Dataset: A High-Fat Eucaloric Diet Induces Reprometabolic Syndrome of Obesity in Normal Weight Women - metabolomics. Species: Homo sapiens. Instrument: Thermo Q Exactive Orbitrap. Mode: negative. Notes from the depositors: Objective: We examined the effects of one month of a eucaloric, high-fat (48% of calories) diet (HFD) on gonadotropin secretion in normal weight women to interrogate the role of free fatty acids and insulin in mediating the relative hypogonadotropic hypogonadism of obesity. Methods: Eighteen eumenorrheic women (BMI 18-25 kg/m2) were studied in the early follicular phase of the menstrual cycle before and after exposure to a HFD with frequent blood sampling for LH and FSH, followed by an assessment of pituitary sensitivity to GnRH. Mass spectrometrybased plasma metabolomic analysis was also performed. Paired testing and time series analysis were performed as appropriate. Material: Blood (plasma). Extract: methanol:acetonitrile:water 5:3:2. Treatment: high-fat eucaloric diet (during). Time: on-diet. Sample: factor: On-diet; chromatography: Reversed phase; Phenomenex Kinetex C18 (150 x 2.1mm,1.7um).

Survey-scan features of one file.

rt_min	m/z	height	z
2.23	804.573	6.5e4	-
2.23	116.931	5.7e4	-
2.23	307.203	5.4e4	-
2.23	381.196	5.0e4	-
2.23	702.598	4.8e4	-
2.24	477.344	1.5e5	-
2.24	501.435	1.4e5	-
2.24	239.126	1.2e5	-
2.24	579.412	7.3e4	-
2.24	226.073	6.7e4	-
2.24	213.078	6.2e4	-
2.24	173.057	6.1e4	-
2.24	405.305	3.3e5	1
2.24	404.292	1.4e5	-
2.24	354.203	1.1e5	-
2.24	199.062	9.1e4	-
2.24	148.087	8.6e4	-
2.24	172.051	8.3e4	-
2.24	268.132	8.1e4	-
2.24	293.213	7.8e4	-
2.24	752.558	7.5e4	-
2.24	124.058	6.3e4	-
2.24	221.154	6.1e4	-
2.24	258.100	5.8e4	-
2.25	237.150	1.6e5	-
2.25	818.590	7.4e4	-
2.25	867.588	7.2e4	-
2.25	612.406	6.2e4	-
2.25	295.228	1.8e5	-
2.25	145.059	8.2e4	-
2.25	189.089	8.2e4	-
2.25	178.072	7.5e4	-
2.25	120.043	6.4e4	-
2.25	221.104	6.2e4	-
2.25	168.077	6.0e4	-
2.25	249.089	5.8e4	-
2.26	267.197	7.1e4	-
2.26	728.552	6.4e4	-
2.26	439.255	6.0e4	-
2.27	271.228	3.1e5	1
